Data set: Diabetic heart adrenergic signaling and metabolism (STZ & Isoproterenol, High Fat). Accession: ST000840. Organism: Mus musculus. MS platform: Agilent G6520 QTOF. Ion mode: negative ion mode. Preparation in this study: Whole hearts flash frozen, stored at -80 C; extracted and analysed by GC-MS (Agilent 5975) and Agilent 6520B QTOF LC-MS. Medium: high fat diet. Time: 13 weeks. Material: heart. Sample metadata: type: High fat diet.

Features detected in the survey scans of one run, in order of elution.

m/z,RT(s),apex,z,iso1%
757.521,410,2.0e3,-,-
857.488,410,1.3e3,-,-
730.453,410,1.3e3,-,-
879.561,410,9.6e2,-,-
465.135,410,8.4e2,-,-
768.521,411,2.3e3,-,-
208.055,412,1.2e3,-,-
791.523,412,8.5e2,-,-
756.520,413,3.7e3,-,-
465.147,413,9.8e2,-,-
739.495,413,8.5e2,-,-
764.495,414,1.2e3,-,-
872.586,414,1.1e3,1,48
129.082,415,1.0e3,-,-
182.058,415,8.9e2,-,-
769.521,416,1.3e3,-,-
145.077,417,3.4e3,-,-
209.995,417,2.7e3,-,-
292.057,417,1.6e3,-,-
227.125,417,1.1e3,-,-
180.175,417,8.5e2,-,-
800.509,418,2.0e3,-,-
878.534,418,1.1e3,-,-
623.283,418,8.5e2,-,-
854.536,419,1.2e3,-,-
826.523,420,3.9e3,-,-
783.539,420,1.3e3,-,-
341.158,420,9.1e2,-,-
938.598,421,1.2e3,-,-
744.480,421,9.8e2,-,-
723.467,422,2.3e3,1,70
764.499,422,1.2e3,-,-
825.545,423,1.5e3,-,-
331.248,423,1.1e3,-,-
827.525,424,2.0e3,-,-
641.247,424,1.1e3,1,46
678.224,424,1.1e3,-,-
848.542,424,9.8e2,-,-
238.012,425,3.1e3,-,-
253.203,425,1.1e3,-,-
242.066,426,2.5e3,-,-
329.224,426,2.2e3,-,-
814.518,426,1.6e3,-,-
679.221,426,1.4e3,1,29
801.514,426,1.1e3,-,-
853.551,427,1.3e3,-,-
871.564,427,1.2e3,-,-
394.174,427,1.2e3,-,-
392.177,428,3.0e3,-,-
677.220,428,2.7e3,-,-
782.534,428,2.1e3,-,-
823.515,428,8.6e2,-,-
159.092,429,3.6e3,-,-
176.034,429,1.7e3,-,-
815.521,429,1.0e3,-,-
711.911,430,8.4e2,-,-
202.037,431,2.5e3,-,-
657.250,431,1.9e3,1,36
359.103,431,9.1e2,-,-
181.058,432,4.6e3,-,-
316.103,432,1.2e3,-,-
378.069,432,1.0e3,-,-
393.181,432,9.5e2,-,-
606.557,432,9.2e2,1,49
802.520,434,2.1e3,-,-
163.029,434,1.7e3,-,-
180.175,434,9.4e2,-,-
240.009,437,1.2e3,-,-
828.532,438,2.4e3,-,-
196.063,438,9.1e2,-,-
821.514,439,4.4e3,-,-
596.267,439,4.4e3,-,-
149.977,439,2.7e3,-,-
644.528,439,8.4e2,-,-
963.607,440,9.8e2,1,50
243.158,440,9.0e2,-,-
139.975,441,2.7e3,-,-
800.521,441,2.0e3,-,-
829.534,441,1.4e3,-,-
271.083,442,1.1e3,-,-
738.477,443,2.6e3,-,-
658.547,443,1.3e3,-,-
653.221,443,8.5e2,-,-
822.514,444,2.2e3,1,38
598.282,445,1.9e3,-,-
881.487,447,3.2e3,1,56
789.510,447,2.8e3,-,-
759.488,447,1.4e3,-,-
442.116,447,1.2e3,-,-
801.530,447,8.8e2,-,-
682.563,448,1.2e3,1,54
247.029,448,1.1e3,-,-
407.142,448,9.4e2,-,-
484.099,449,1.2e3,-,-
796.503,449,1.0e3,-,-
804.528,449,9.0e2,-,-
329.221,450,2.1e3,-,-
443.111,450,1.7e3,1,34
803.522,450,1.0e3,-,-
907.498,450,1.0e3,-,-
